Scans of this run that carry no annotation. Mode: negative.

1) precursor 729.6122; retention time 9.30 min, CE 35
693.553 1000
649.051 995
439.894 870
173.883 765

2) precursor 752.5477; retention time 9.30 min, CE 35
158.975 1000
100.933 751
115.920 370
706.500 364
112.985 171
286.043 159
638.947 147
510.898 139
248.807 137
222.986 135
436.849 134
285.090 123
158.041 109
103.928 73

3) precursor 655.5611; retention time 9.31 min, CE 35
479.293 1000
550.291 995
294.093 952
151.979 944
315.303 920
324.760 863

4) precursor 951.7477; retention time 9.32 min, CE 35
293.070 1000
743.392 908
524.371 877
442.108 838
175.196 832
275.181 823
317.216 762
115.978 652
103.964 498

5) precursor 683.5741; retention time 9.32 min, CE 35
505.318 1000
637.415 464
683.572 30
643.433 24
674.490 24
417.442 23
624.643 23
190.002 22
324.689 21
347.291 21
147.112 19
212.035 19

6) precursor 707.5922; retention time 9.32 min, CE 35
669.627 1000
112.986 952
401.347 475
707.597 450
346.129 351
501.194 328
169.837 327
170.922 322
321.380 316
296.139 309
225.192 305
587.378 302
270.936 298
141.138 282

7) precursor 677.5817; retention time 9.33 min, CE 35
194.195 1000
525.891 856
407.490 852
161.971 841
279.704 782
305.062 752
162.806 737

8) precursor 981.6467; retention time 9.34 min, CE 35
112.985 1000
415.156 661
278.971 600
126.881 430

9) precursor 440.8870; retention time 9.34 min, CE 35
174.955 1000
304.913 691
146.960 298
151.835 48
214.924 40
233.145 40
201.979 39
241.806 39
193.798 39
150.840 39
96.912 38
66.079 37

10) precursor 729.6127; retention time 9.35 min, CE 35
429.507 1000
201.859 995
368.766 940
196.930 913
464.059 895
103.104 856

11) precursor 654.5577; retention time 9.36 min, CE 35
654.557 1000
405.379 233
193.897 226
171.019 205

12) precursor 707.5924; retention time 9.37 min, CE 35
249.252 1000
503.561 989
350.110 908
177.984 908
319.274 898
433.065 865
142.002 864
314.262 852
223.953 789
149.966 770

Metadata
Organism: Homo sapiens
Mass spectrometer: Obitrap ID-X Tribrid
Clinical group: deceased body donor
Time: 834 days post-mortem
Method: HILIC, negative ESI, metabolomics
Material: tibial bone
Decomposition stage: Skeletonised
Study: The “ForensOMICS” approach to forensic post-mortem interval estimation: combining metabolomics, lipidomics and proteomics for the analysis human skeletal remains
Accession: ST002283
